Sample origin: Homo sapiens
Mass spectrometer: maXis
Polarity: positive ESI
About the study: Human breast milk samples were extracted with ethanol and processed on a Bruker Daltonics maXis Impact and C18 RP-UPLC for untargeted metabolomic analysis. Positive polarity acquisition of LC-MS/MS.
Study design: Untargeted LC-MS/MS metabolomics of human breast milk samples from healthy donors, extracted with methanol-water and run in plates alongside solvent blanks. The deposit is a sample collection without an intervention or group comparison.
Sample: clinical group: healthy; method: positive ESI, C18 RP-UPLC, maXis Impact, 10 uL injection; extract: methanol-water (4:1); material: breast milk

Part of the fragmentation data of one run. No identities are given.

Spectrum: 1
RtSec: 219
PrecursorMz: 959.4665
peakList:
  - [183.149, 17]
  - [189.120, 9]
  - [211.145, 22]
  - [242.159, 6]
  - [286.177, 100]
  - [287.180, 10]
  - [365.095, 5]
  - [386.249, 6]
  - [672.328, 5]
  - [787.605, 5]
  - [830.368, 6]
  - [858.916, 8]
  - [859.165, 6]
  - [862.908, 5]

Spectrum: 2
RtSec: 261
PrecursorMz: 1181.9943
peakList:
  - [185.129, 71]
  - [298.211, 100]
  - [299.215, 33]
  - [426.233, 27]
  - [691.356, 22]
  - [785.443, 30]
  - [862.475, 46]
  - [863.476, 28]
  - [906.511, 30]
  - [907.025, 25]
  - [988.555, 23]
  - [1008.609, 26]
  - [1143.646, 58]
  - [1144.650, 33]

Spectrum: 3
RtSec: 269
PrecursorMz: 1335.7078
peakList:
  - [138.056, 34]
  - [168.067, 33]
  - [183.148, 15]
  - [186.076, 43]
  - [204.087, 56]
  - [213.160, 13]
  - [226.120, 13]
  - [274.088, 27]
  - [310.215, 15]
  - [366.141, 100]
  - [367.142, 17]
  - [395.296, 11]
  - [423.300, 8]
  - [569.216, 9]

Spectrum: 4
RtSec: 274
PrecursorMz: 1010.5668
peakList:
  - [169.134, 48]
  - [197.129, 51]
  - [205.119, 42]
  - [211.145, 46]
  - [230.114, 41]
  - [280.166, 88]
  - [298.176, 39]
  - [325.188, 100]
  - [396.224, 97]
  - [426.235, 65]
  - [509.309, 55]
  - [572.328, 64]
  - [622.394, 43]
  - [862.478, 66]

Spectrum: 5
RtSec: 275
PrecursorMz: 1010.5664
peakList:
  - [169.134, 84]
  - [183.148, 51]
  - [197.127, 50]
  - [205.116, 66]
  - [230.115, 52]
  - [280.166, 64]
  - [325.186, 100]
  - [396.227, 70]
  - [426.237, 43]
  - [509.306, 51]
  - [572.329, 52]
  - [572.831, 44]
  - [729.401, 53]
  - [862.477, 63]

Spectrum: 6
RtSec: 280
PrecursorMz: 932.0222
peakList:
  - [110.072, 52]
  - [183.149, 64]
  - [211.143, 50]
  - [226.117, 55]
  - [326.211, 48]
  - [444.236, 42]
  - [475.785, 30]
  - [484.787, 37]
  - [507.226, 43]
  - [640.368, 60]
  - [640.883, 33]
  - [753.438, 67]
  - [881.537, 30]
  - [932.022, 100]

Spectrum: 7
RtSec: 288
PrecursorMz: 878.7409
peakList:
  - [110.071, 54]
  - [155.118, 58]
  - [183.146, 31]
  - [197.129, 49]
  - [198.123, 25]
  - [203.120, 100]
  - [211.144, 67]
  - [217.134, 63]
  - [226.119, 36]
  - [231.114, 37]
  - [245.130, 24]
  - [438.305, 26]
  - [507.221, 52]
  - [836.522, 30]

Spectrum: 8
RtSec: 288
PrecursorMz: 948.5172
peakList:
  - [211.145, 63]
  - [226.119, 45]
  - [226.155, 20]
  - [242.115, 27]
  - [268.130, 100]
  - [269.129, 18]
  - [286.142, 97]
  - [339.200, 19]
  - [354.181, 19]
  - [381.216, 58]
  - [399.222, 46]
  - [507.218, 28]
  - [846.430, 18]
  - [948.519, 30]

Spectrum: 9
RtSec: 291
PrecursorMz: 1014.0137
peakList:
  - [101.072, 32]
  - [183.150, 33]
  - [198.125, 21]
  - [211.143, 28]
  - [226.119, 100]
  - [323.171, 34]
  - [327.167, 20]
  - [354.179, 34]
  - [355.234, 31]
  - [436.256, 35]
  - [511.286, 32]
  - [624.372, 28]
  - [697.370, 29]
  - [946.540, 21]

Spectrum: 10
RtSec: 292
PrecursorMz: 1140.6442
peakList:
  - [183.148, 54]
  - [198.123, 28]
  - [211.144, 48]
  - [226.120, 100]
  - [323.172, 39]
  - [327.164, 31]
  - [354.175, 24]
  - [355.234, 33]
  - [436.256, 25]
  - [511.286, 28]
  - [552.313, 29]
  - [624.372, 31]
  - [1051.588, 45]
  - [1052.591, 27]

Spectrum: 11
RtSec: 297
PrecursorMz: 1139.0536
peakList:
  - [138.055, 13]
  - [168.066, 12]
  - [183.148, 14]
  - [211.146, 26]
  - [226.119, 100]
  - [227.117, 20]
  - [323.170, 21]
  - [341.184, 37]
  - [408.261, 13]
  - [436.254, 18]
  - [511.289, 20]
  - [905.513, 13]
  - [1059.616, 15]
  - [1060.617, 15]

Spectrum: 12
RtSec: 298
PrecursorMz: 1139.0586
peakList:
  - [138.056, 25]
  - [183.151, 22]
  - [198.124, 21]
  - [204.091, 34]
  - [211.145, 31]
  - [226.120, 100]
  - [323.174, 20]
  - [341.185, 21]
  - [366.135, 15]
  - [436.253, 30]
  - [470.243, 15]
  - [511.283, 16]
  - [598.301, 23]
  - [1059.618, 23]

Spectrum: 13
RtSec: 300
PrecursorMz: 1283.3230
peakList:
  - [183.150, 37]
  - [211.144, 34]
  - [226.119, 100]
  - [323.171, 28]
  - [327.165, 21]
  - [436.256, 52]
  - [470.241, 22]
  - [511.286, 33]
  - [598.302, 26]
  - [624.369, 26]
  - [640.379, 27]
  - [697.371, 23]
  - [1016.075, 25]
  - [1059.619, 24]

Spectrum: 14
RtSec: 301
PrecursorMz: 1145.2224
peakList:
  - [101.073, 21]
  - [136.077, 26]
  - [183.148, 97]
  - [204.086, 26]
  - [211.142, 48]
  - [226.118, 100]
  - [354.179, 28]
  - [366.141, 25]
  - [422.242, 21]
  - [436.256, 44]
  - [511.284, 26]
  - [624.363, 33]
  - [946.529, 31]
  - [1059.615, 21]

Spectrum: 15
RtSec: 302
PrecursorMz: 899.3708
peakList:
  - [183.149, 41]
  - [198.123, 30]
  - [211.145, 50]
  - [226.121, 100]
  - [226.153, 19]
  - [227.155, 15]
  - [323.169, 32]
  - [324.227, 17]
  - [354.176, 17]
  - [436.253, 21]
  - [440.244, 16]
  - [511.285, 22]
  - [624.373, 25]
  - [687.388, 19]

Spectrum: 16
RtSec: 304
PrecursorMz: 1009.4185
peakList:
  - [183.149, 42]
  - [198.123, 20]
  - [211.144, 41]
  - [226.118, 100]
  - [323.170, 30]
  - [327.166, 17]
  - [341.181, 39]
  - [436.255, 25]
  - [511.289, 21]
  - [598.302, 20]
  - [624.370, 23]
  - [697.368, 16]
  - [905.489, 16]
  - [946.529, 15]

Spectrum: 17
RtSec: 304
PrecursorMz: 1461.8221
peakList:
  - [183.147, 23]
  - [198.121, 23]
  - [211.143, 21]
  - [226.119, 100]
  - [227.119, 12]
  - [323.166, 19]
  - [327.170, 22]
  - [436.254, 40]
  - [511.287, 27]
  - [624.374, 14]
  - [625.363, 12]
  - [697.369, 21]
  - [1016.068, 13]
  - [1059.621, 16]

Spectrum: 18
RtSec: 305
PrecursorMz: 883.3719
peakList:
  - [181.098, 17]
  - [183.150, 39]
  - [198.125, 18]
  - [211.144, 40]
  - [226.119, 100]
  - [226.155, 16]
  - [227.118, 15]
  - [323.173, 26]
  - [341.180, 30]
  - [354.174, 12]
  - [436.257, 21]
  - [507.223, 14]
  - [511.285, 13]
  - [753.441, 13]

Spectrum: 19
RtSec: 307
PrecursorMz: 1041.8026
peakList:
  - [183.149, 35]
  - [197.129, 24]
  - [198.126, 28]
  - [211.141, 65]
  - [217.132, 21]
  - [226.118, 100]
  - [323.168, 35]
  - [327.166, 19]
  - [354.174, 32]
  - [436.254, 48]
  - [565.305, 21]
  - [598.303, 43]
  - [624.372, 26]
  - [697.368, 20]

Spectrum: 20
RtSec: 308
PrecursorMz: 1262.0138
peakList:
  - [155.117, 27]
  - [183.149, 42]
  - [197.129, 26]
  - [203.121, 62]
  - [211.144, 46]
  - [226.119, 100]
  - [323.172, 25]
  - [327.168, 25]
  - [436.257, 66]
  - [470.242, 30]
  - [511.287, 39]
  - [598.298, 39]
  - [624.372, 28]
  - [1059.616, 37]

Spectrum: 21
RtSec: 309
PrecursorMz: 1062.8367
peakList:
  - [155.118, 42]
  - [169.135, 35]
  - [183.148, 81]
  - [197.128, 40]
  - [198.125, 31]
  - [203.122, 70]
  - [211.143, 71]
  - [226.118, 100]
  - [323.174, 40]
  - [339.200, 41]
  - [354.176, 56]
  - [436.253, 46]
  - [511.288, 37]
  - [624.372, 33]

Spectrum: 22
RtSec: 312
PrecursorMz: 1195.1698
peakList:
  - [183.150, 43]
  - [211.144, 52]
  - [226.119, 100]
  - [268.130, 50]
  - [286.138, 40]
  - [323.171, 39]
  - [327.165, 28]
  - [381.212, 48]
  - [399.222, 39]
  - [436.256, 43]
  - [598.300, 28]
  - [1060.605, 29]
  - [1143.648, 36]
  - [1144.644, 28]

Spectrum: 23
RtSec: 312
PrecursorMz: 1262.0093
peakList:
  - [169.133, 23]
  - [183.150, 46]
  - [203.123, 22]
  - [211.142, 62]
  - [226.119, 100]
  - [231.118, 24]
  - [323.172, 33]
  - [339.202, 23]
  - [436.254, 52]
  - [470.245, 34]
  - [511.286, 32]
  - [598.308, 32]
  - [624.371, 24]
  - [697.366, 27]

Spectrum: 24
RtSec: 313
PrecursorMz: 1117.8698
peakList:
  - [183.149, 32]
  - [198.124, 17]
  - [211.145, 56]
  - [226.119, 100]
  - [227.122, 22]
  - [323.172, 35]
  - [340.165, 25]
  - [381.212, 19]
  - [410.235, 22]
  - [436.256, 33]
  - [453.245, 18]
  - [511.285, 30]
  - [549.290, 17]
  - [889.541, 22]

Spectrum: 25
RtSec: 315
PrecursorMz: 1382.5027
peakList:
  - [226.120, 34]
  - [268.166, 52]
  - [367.234, 35]
  - [410.242, 51]
  - [480.322, 48]
  - [566.329, 31]
  - [578.306, 39]
  - [961.471, 33]
  - [975.555, 42]
  - [1167.605, 34]
  - [1284.690, 46]
  - [1363.724, 100]
  - [1364.721, 64]
  - [1365.721, 34]

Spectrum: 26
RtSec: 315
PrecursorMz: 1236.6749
peakList:
  - [211.145, 41]
  - [226.120, 100]
  - [268.129, 26]
  - [323.166, 33]
  - [341.182, 85]
  - [342.185, 33]
  - [371.228, 22]
  - [399.224, 27]
  - [436.255, 44]
  - [470.235, 25]
  - [511.289, 28]
  - [905.483, 30]
  - [906.486, 22]
  - [946.530, 23]

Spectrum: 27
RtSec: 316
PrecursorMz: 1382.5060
peakList:
  - [226.119, 77]
  - [268.164, 84]
  - [340.162, 42]
  - [367.234, 65]
  - [410.238, 85]
  - [453.249, 56]
  - [465.214, 44]
  - [480.319, 42]
  - [566.331, 68]
  - [578.302, 57]
  - [1284.699, 50]
  - [1285.699, 40]
  - [1363.727, 100]
  - [1364.720, 94]

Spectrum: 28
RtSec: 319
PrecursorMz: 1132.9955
peakList:
  - [169.136, 21]
  - [183.150, 58]
  - [198.123, 30]
  - [211.146, 36]
  - [226.120, 100]
  - [268.165, 27]
  - [323.173, 41]
  - [340.159, 21]
  - [354.177, 27]
  - [410.243, 33]
  - [436.257, 23]
  - [437.260, 19]
  - [473.236, 21]
  - [624.373, 26]

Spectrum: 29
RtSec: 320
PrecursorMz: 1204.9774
peakList:
  - [141.101, 22]
  - [183.148, 44]
  - [198.123, 26]
  - [211.145, 38]
  - [226.119, 100]
  - [227.124, 20]
  - [340.167, 29]
  - [367.234, 20]
  - [410.240, 36]
  - [436.254, 27]
  - [470.245, 22]
  - [624.370, 25]
  - [1059.626, 25]
  - [1143.630, 26]

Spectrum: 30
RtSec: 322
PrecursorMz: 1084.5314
peakList:
  - [183.151, 51]
  - [198.127, 29]
  - [211.143, 28]
  - [226.120, 100]
  - [226.150, 23]
  - [245.130, 23]
  - [286.141, 20]
  - [323.168, 27]
  - [436.250, 30]
  - [448.241, 20]
  - [572.329, 23]
  - [598.292, 21]
  - [624.374, 24]
  - [697.367, 22]

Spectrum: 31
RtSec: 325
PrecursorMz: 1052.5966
peakList:
  - [115.089, 20]
  - [183.149, 44]
  - [197.128, 20]
  - [198.125, 27]
  - [211.142, 40]
  - [226.118, 100]
  - [229.134, 21]
  - [323.172, 25]
  - [354.173, 30]
  - [436.253, 54]
  - [511.289, 20]
  - [598.301, 20]
  - [624.369, 23]
  - [862.474, 28]

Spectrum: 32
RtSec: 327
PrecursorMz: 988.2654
peakList:
  - [183.150, 72]
  - [198.126, 34]
  - [211.143, 46]
  - [226.118, 100]
  - [226.152, 25]
  - [309.153, 22]
  - [323.171, 29]
  - [354.177, 31]
  - [436.255, 32]
  - [470.238, 30]
  - [598.297, 29]
  - [624.365, 33]
  - [640.374, 32]
  - [753.436, 31]

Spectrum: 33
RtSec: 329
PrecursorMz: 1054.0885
peakList:
  - [159.095, 16]
  - [183.149, 45]
  - [203.123, 25]
  - [211.143, 20]
  - [226.120, 100]
  - [323.175, 19]
  - [325.182, 17]
  - [339.201, 16]
  - [379.172, 20]
  - [436.252, 17]
  - [453.242, 22]
  - [470.284, 16]
  - [697.361, 16]
  - [946.542, 18]

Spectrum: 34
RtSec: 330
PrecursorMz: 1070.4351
peakList:
  - [183.149, 49]
  - [185.127, 18]
  - [187.147, 20]
  - [198.123, 18]
  - [211.144, 42]
  - [226.119, 100]
  - [323.170, 21]
  - [354.176, 28]
  - [436.254, 52]
  - [440.249, 18]
  - [452.281, 17]
  - [511.284, 24]
  - [697.364, 18]
  - [753.434, 22]

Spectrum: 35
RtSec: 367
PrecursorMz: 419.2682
peakList:
  - [211.101, 10]
  - [229.111, 18]
  - [247.121, 50]
  - [248.126, 5]
  - [265.133, 100]
  - [266.137, 7]
  - [283.141, 9]

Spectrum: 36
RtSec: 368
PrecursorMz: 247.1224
peakList:
  - [133.074, 13]
  - [134.016, 12]
  - [139.009, 11]
  - [153.202, 10]
  - [160.998, 11]
  - [168.990, 11]
  - [171.061, 15]
  - [182.161, 11]
  - [185.055, 9]
  - [187.061, 10]
  - [211.099, 39]
  - [229.111, 58]
  - [230.115, 12]
  - [247.121, 100]

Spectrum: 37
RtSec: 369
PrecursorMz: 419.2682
peakList:
  - [229.113, 12]
  - [230.115, 6]
  - [247.122, 58]
  - [248.127, 6]
  - [265.132, 100]
  - [266.140, 11]
  - [283.144, 14]

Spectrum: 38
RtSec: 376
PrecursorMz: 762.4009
peakList:
  - [122.060, 22]
  - [140.066, 6]
  - [152.069, 11]
  - [170.082, 5]
  - [188.091, 5]
  - [220.039, 15]
  - [276.065, 12]
  - [350.141, 4]
  - [438.301, 8]
  - [516.308, 100]
  - [517.312, 24]
  - [546.323, 16]
  - [547.316, 10]
  - [564.326, 7]

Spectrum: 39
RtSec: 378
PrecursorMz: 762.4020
peakList:
  - [122.061, 12]
  - [140.074, 7]
  - [152.065, 6]
  - [170.078, 7]
  - [188.093, 9]
  - [206.101, 7]
  - [220.037, 14]
  - [250.048, 9]
  - [276.062, 18]
  - [306.073, 7]
  - [516.309, 100]
  - [517.313, 35]
  - [518.315, 10]
  - [546.314, 6]

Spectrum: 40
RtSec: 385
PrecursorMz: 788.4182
peakList:
  - [122.060, 12]
  - [140.070, 15]
  - [152.070, 16]
  - [184.074, 87]
  - [220.040, 14]
  - [276.061, 26]
  - [518.312, 10]
  - [524.300, 14]
  - [542.326, 100]
  - [543.327, 36]
  - [572.328, 15]
  - [603.534, 41]
  - [604.538, 22]
  - [605.554, 10]

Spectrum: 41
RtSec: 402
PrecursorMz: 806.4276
peakList:
  - [140.070, 9]
  - [152.071, 12]
  - [170.082, 5]
  - [294.077, 12]
  - [341.305, 100]
  - [342.309, 23]
  - [350.143, 7]
  - [542.325, 22]
  - [560.333, 73]
  - [561.336, 17]
  - [562.331, 7]
  - [590.341, 13]
  - [608.361, 6]
  - [806.437, 5]

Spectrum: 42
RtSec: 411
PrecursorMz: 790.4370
peakList:
  - [122.059, 6]
  - [125.001, 5]
  - [140.070, 10]
  - [184.073, 100]
  - [185.078, 12]
  - [220.039, 5]
  - [276.070, 9]
  - [544.341, 26]
  - [545.347, 9]
  - [575.359, 6]
  - [603.527, 31]
  - [604.540, 17]
  - [605.544, 5]

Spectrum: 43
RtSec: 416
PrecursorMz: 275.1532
peakList:
  - [95.019, 3]
  - [149.012, 2]
  - [152.986, 2]
  - [165.004, 4]
  - [172.957, 3]
  - [186.120, 2]
  - [203.051, 2]
  - [223.085, 2]
  - [223.153, 4]
  - [239.134, 14]
  - [240.136, 6]
  - [257.142, 45]
  - [258.145, 4]
  - [275.154, 100]

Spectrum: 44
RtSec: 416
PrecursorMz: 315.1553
peakList:
  - [116.980, 5]
  - [149.019, 7]
  - [149.061, 18]
  - [165.035, 5]
  - [239.130, 14]
  - [253.090, 5]
  - [257.145, 15]
  - [271.103, 5]
  - [275.153, 100]
  - [276.154, 12]
  - [291.125, 5]
  - [293.164, 70]
  - [309.139, 5]
  - [311.179, 9]

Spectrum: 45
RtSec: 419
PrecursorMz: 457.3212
peakList:
  - [239.133, 14]
  - [257.142, 21]
  - [275.153, 100]
  - [276.158, 13]
  - [277.186, 5]
  - [293.165, 36]
  - [294.168, 8]
  - [311.176, 6]

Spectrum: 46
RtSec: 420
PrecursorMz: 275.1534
peakList:
  - [82.984, 2]
  - [111.116, 2]
  - [181.101, 2]
  - [187.021, 2]
  - [193.020, 2]
  - [224.142, 2]
  - [229.070, 2]
  - [239.130, 21]
  - [246.995, 3]
  - [257.140, 29]
  - [257.269, 3]
  - [258.143, 5]
  - [273.178, 2]
  - [275.154, 100]

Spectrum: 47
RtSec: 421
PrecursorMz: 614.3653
peakList:
  - [122.059, 13]
  - [140.070, 15]
  - [158.082, 24]
  - [176.098, 6]
  - [220.033, 6]
  - [276.063, 5]
  - [294.074, 12]
  - [337.109, 4]
  - [341.305, 100]
  - [342.309, 20]
  - [343.319, 5]
  - [542.334, 10]
  - [560.332, 13]
  - [561.341, 5]

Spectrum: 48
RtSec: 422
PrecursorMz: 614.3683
peakList:
  - [122.058, 20]
  - [140.071, 17]
  - [158.081, 31]
  - [176.093, 26]
  - [220.038, 18]
  - [276.056, 8]
  - [294.073, 12]
  - [341.304, 100]
  - [342.310, 27]
  - [542.338, 15]
  - [543.317, 7]
  - [543.358, 9]
  - [554.261, 7]
  - [560.330, 20]

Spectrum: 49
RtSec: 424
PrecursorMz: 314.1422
peakList:
  - [98.986, 9]
  - [105.032, 13]
  - [149.062, 34]
  - [161.016, 7]
  - [239.135, 18]
  - [243.122, 7]
  - [257.142, 31]
  - [257.177, 7]
  - [261.152, 8]
  - [269.083, 12]
  - [275.151, 100]
  - [293.166, 54]
  - [294.167, 13]
  - [299.165, 12]

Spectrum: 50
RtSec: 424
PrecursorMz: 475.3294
peakList:
  - [134.973, 5]
  - [179.026, 5]
  - [228.984, 5]
  - [239.133, 9]
  - [257.144, 11]
  - [258.147, 11]
  - [268.927, 5]
  - [275.152, 100]
  - [276.158, 14]
  - [293.165, 47]
  - [294.176, 5]
  - [311.175, 9]
  - [312.172, 8]

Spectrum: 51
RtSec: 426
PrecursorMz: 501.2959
peakList:
  - [120.967, 9]
  - [195.003, 15]
  - [228.980, 8]
  - [290.938, 6]
  - [308.943, 7]
  - [341.306, 36]
  - [346.960, 5]
  - [364.967, 8]
  - [443.257, 11]
  - [461.265, 100]
  - [462.263, 8]
  - [477.231, 15]
  - [478.229, 5]
  - [495.241, 8]

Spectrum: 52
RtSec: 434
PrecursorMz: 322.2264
peakList:
  - [109.102, 7]
  - [112.994, 10]
  - [116.959, 6]
  - [131.001, 21]
  - [149.013, 26]
  - [167.020, 28]
  - [223.052, 12]
  - [267.160, 23]
  - [283.161, 8]
  - [285.174, 29]
  - [285.244, 9]
  - [303.185, 100]
  - [304.187, 23]
  - [305.190, 13]

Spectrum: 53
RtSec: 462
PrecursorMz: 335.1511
peakList:
  - [140.983, 22]
  - [146.994, 12]
  - [154.997, 12]
  - [163.004, 13]
  - [167.001, 20]
  - [169.014, 17]
  - [170.996, 21]
  - [174.988, 19]
  - [189.007, 23]
  - [191.010, 15]
  - [281.093, 12]
  - [317.179, 100]
  - [318.183, 29]
  - [333.151, 20]

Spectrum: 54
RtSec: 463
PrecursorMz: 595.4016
peakList:
  - [317.178, 78]
  - [318.181, 14]
  - [335.188, 100]
  - [336.192, 21]

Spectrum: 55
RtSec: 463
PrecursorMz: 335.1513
peakList:
  - [140.986, 23]
  - [146.998, 9]
  - [151.003, 10]
  - [158.990, 12]
  - [165.004, 10]
  - [170.992, 11]
  - [174.989, 23]
  - [185.007, 11]
  - [186.988, 12]
  - [189.005, 34]
  - [203.025, 12]
  - [317.179, 100]
  - [318.179, 20]
  - [333.149, 17]

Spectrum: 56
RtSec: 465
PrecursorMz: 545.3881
peakList:
  - [317.179, 61]
  - [318.179, 11]
  - [335.189, 100]
  - [336.192, 15]
  - [337.193, 5]

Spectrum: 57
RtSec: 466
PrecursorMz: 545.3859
peakList:
  - [140.068, 6]
  - [184.071, 4]
  - [317.181, 76]
  - [318.183, 11]
  - [335.188, 100]
  - [336.194, 22]

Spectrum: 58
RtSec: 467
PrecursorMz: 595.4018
peakList:
  - [317.179, 61]
  - [318.181, 15]
  - [335.190, 100]
  - [336.194, 18]

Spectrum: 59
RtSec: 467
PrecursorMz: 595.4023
peakList:
  - [317.180, 74]
  - [318.184, 7]
  - [335.188, 100]
  - [336.194, 20]

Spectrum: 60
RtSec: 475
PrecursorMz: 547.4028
peakList:
  - [293.180, 26]
  - [311.189, 100]
  - [312.196, 14]
  - [329.201, 91]
  - [330.204, 18]
  - [331.205, 5]

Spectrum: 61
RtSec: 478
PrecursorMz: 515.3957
peakList:
  - [112.029, 27]
  - [131.002, 14]
  - [167.026, 35]
  - [223.051, 53]
  - [231.143, 60]
  - [295.194, 25]
  - [313.206, 35]
  - [331.215, 100]
  - [332.217, 14]
  - [349.223, 15]
  - [350.263, 52]
  - [350.764, 21]
  - [387.242, 54]
  - [405.255, 27]

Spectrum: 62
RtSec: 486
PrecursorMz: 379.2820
peakList:
  - [155.004, 10]
  - [157.020, 10]
  - [160.995, 8]
  - [170.997, 15]
  - [172.985, 9]
  - [174.990, 15]
  - [189.007, 22]
  - [197.019, 9]
  - [225.045, 16]
  - [267.082, 10]
  - [336.172, 8]
  - [337.173, 15]
  - [337.209, 11]
  - [379.285, 100]

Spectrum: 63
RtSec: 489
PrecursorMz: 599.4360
peakList:
  - [319.196, 27]
  - [320.197, 7]
  - [337.205, 100]
  - [338.212, 14]
  - [355.219, 21]
  - [356.217, 6]

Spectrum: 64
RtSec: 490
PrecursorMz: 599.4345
peakList:
  - [319.194, 31]
  - [320.200, 6]
  - [337.206, 100]
  - [338.209, 26]
  - [355.215, 25]
  - [356.218, 5]

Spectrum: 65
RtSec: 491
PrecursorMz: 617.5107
peakList:
  - [174.989, 16]
  - [185.011, 12]
  - [189.008, 26]
  - [217.036, 11]
  - [239.059, 15]
  - [334.167, 27]
  - [335.168, 100]
  - [336.170, 38]
  - [337.168, 76]
  - [338.169, 19]
  - [339.166, 23]
  - [353.178, 14]
  - [540.008, 28]
  - [617.511, 75]

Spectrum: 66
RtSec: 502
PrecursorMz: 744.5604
peakList:
  - [117.954, 6]
  - [184.073, 100]
  - [221.136, 9]
  - [306.975, 6]
  - [337.271, 7]
  - [339.289, 6]
  - [602.517, 7]
  - [603.539, 72]
  - [604.539, 21]
  - [605.547, 13]
  - [606.560, 8]
  - [719.024, 6]
  - [741.589, 8]
  - [742.577, 7]

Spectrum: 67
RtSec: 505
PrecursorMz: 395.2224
peakList:
  - [130.998, 29]
  - [143.000, 25]
  - [170.997, 36]
  - [173.012, 26]
  - [174.992, 100]
  - [176.987, 29]
  - [177.004, 32]
  - [179.001, 18]
  - [184.070, 17]
  - [185.015, 36]
  - [189.006, 65]
  - [191.000, 29]
  - [199.027, 19]
  - [203.024, 30]

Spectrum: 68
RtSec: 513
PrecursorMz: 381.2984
peakList:
  - [131.000, 20]
  - [161.011, 19]
  - [170.995, 42]
  - [172.991, 25]
  - [174.991, 58]
  - [181.054, 20]
  - [185.011, 55]
  - [187.007, 19]
  - [189.006, 100]
  - [191.004, 19]
  - [199.001, 17]
  - [199.027, 34]
  - [203.022, 47]
  - [205.018, 18]

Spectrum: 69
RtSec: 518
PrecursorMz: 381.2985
peakList:
  - [140.986, 18]
  - [149.011, 20]
  - [157.017, 20]
  - [161.011, 24]
  - [170.996, 38]
  - [172.988, 21]
  - [174.991, 56]
  - [181.054, 27]
  - [185.011, 51]
  - [187.007, 19]
  - [189.006, 100]
  - [199.027, 21]
  - [203.023, 33]
  - [381.298, 25]

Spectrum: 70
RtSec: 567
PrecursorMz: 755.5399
peakList:
  - [184.075, 100]
  - [361.271, 11]
  - [363.286, 4]
  - [392.294, 9]
  - [505.336, 5]
  - [570.531, 6]

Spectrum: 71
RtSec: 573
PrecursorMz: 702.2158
peakList:
  - [167.056, 20]
  - [184.074, 57]
  - [223.065, 37]
  - [225.042, 16]
  - [285.011, 35]
  - [299.064, 67]
  - [303.022, 11]
  - [355.071, 100]
  - [356.072, 38]
  - [357.069, 27]
  - [359.028, 47]
  - [360.031, 15]
  - [371.102, 20]
  - [429.098, 16]

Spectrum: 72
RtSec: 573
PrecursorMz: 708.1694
peakList:
  - [184.074, 58]
  - [185.078, 26]
  - [227.040, 28]
  - [283.050, 28]
  - [285.008, 32]
  - [286.013, 64]
  - [300.067, 35]
  - [356.067, 48]
  - [357.071, 91]
  - [359.070, 40]
  - [362.036, 31]
  - [373.088, 34]
  - [374.116, 41]
  - [708.170, 100]

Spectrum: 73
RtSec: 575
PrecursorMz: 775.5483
peakList:
  - [115.081, 11]
  - [125.005, 13]
  - [175.132, 32]
  - [184.073, 100]
  - [185.082, 11]
  - [387.295, 15]
  - [389.253, 16]
  - [447.297, 16]
  - [505.336, 18]
  - [561.372, 10]
  - [563.371, 13]
  - [621.428, 19]
  - [679.466, 19]
  - [737.506, 12]

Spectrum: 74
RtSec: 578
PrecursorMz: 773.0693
peakList:
  - [115.076, 10]
  - [117.089, 12]
  - [117.108, 8]
  - [157.126, 16]
  - [175.133, 17]
  - [184.074, 100]
  - [313.198, 7]
  - [447.303, 7]
  - [505.338, 15]
  - [629.554, 11]
  - [633.588, 9]
  - [634.578, 8]
  - [680.470, 8]
  - [730.495, 6]

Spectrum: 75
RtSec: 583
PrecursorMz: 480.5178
peakList:
  - [139.037, 2]
  - [141.087, 3]
  - [224.234, 3]
  - [225.056, 2]
  - [228.238, 3]
  - [236.241, 2]
  - [256.259, 5]
  - [263.238, 3]
  - [264.270, 13]
  - [270.310, 2]
  - [284.292, 2]
  - [480.515, 100]

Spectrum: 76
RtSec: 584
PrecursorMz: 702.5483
peakList:
  - [95.086, 16]
  - [184.075, 100]
  - [185.075, 12]
  - [223.065, 15]
  - [225.043, 13]
  - [239.097, 9]
  - [299.065, 8]
  - [313.271, 9]
  - [337.276, 18]
  - [339.294, 21]
  - [340.290, 23]
  - [355.073, 15]
  - [359.029, 15]
  - [364.260, 14]

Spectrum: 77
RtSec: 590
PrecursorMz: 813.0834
peakList:
  - [117.090, 12]
  - [157.123, 8]
  - [175.130, 22]
  - [184.074, 100]
  - [185.073, 9]
  - [186.127, 12]
  - [215.163, 9]
  - [313.202, 9]
  - [389.251, 12]
  - [390.254, 10]
  - [447.287, 12]
  - [505.345, 12]
  - [679.459, 16]
  - [795.546, 16]

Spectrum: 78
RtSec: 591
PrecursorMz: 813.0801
peakList:
  - [115.075, 9]
  - [184.075, 100]
  - [233.172, 7]
  - [311.192, 7]
  - [389.258, 13]
  - [447.291, 13]
  - [505.337, 22]
  - [507.318, 6]
  - [563.384, 14]
  - [626.565, 6]
  - [679.463, 7]
  - [680.460, 8]
  - [738.539, 8]
  - [795.542, 14]

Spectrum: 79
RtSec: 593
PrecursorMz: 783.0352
peakList:
  - [87.049, 7]
  - [115.083, 6]
  - [116.085, 6]
  - [117.091, 7]
  - [184.073, 100]
  - [185.074, 8]
  - [233.176, 7]
  - [475.284, 10]
  - [533.330, 15]
  - [534.336, 6]
  - [591.378, 10]
  - [649.413, 9]
  - [707.463, 13]
  - [765.495, 9]

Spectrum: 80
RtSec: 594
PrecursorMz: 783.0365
peakList:
  - [157.124, 7]
  - [175.135, 7]
  - [184.075, 100]
  - [203.130, 11]
  - [233.178, 5]
  - [359.208, 6]
  - [417.242, 5]
  - [475.290, 9]
  - [533.330, 6]
  - [545.366, 5]
  - [591.370, 10]
  - [649.417, 6]
  - [707.455, 10]
  - [765.503, 4]

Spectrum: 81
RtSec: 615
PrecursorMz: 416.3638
peakList:
  - [123.083, 9]
  - [146.076, 5]
  - [150.067, 36]
  - [151.076, 100]
  - [152.080, 13]
  - [164.085, 9]
  - [165.098, 10]
  - [175.077, 6]
  - [177.090, 6]
  - [191.108, 33]
  - [192.112, 11]
  - [275.099, 5]
  - [383.093, 6]
  - [416.362, 27]

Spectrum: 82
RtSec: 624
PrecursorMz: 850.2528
peakList:
  - [149.045, 13]
  - [223.064, 26]
  - [285.012, 17]
  - [299.059, 35]
  - [300.063, 17]
  - [355.071, 100]
  - [356.070, 32]
  - [357.067, 26]
  - [359.030, 41]
  - [360.033, 13]
  - [371.102, 40]
  - [372.106, 15]
  - [429.093, 37]
  - [430.097, 13]

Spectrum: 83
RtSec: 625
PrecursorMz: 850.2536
peakList:
  - [225.041, 22]
  - [285.016, 25]
  - [297.083, 15]
  - [298.094, 15]
  - [299.061, 51]
  - [303.022, 13]
  - [355.071, 100]
  - [356.071, 34]
  - [359.033, 43]
  - [361.030, 13]
  - [371.101, 28]
  - [372.110, 20]
  - [429.091, 18]
  - [503.119, 19]

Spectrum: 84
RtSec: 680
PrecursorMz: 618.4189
peakList:
  - [133.089, 26]
  - [164.152, 26]
  - [165.092, 33]
  - [230.194, 34]
  - [243.946, 27]
  - [389.104, 31]
  - [393.970, 41]
  - [413.987, 27]
  - [415.971, 27]
  - [455.995, 66]
  - [475.986, 26]
  - [540.008, 100]
  - [558.021, 67]
  - [618.417, 38]
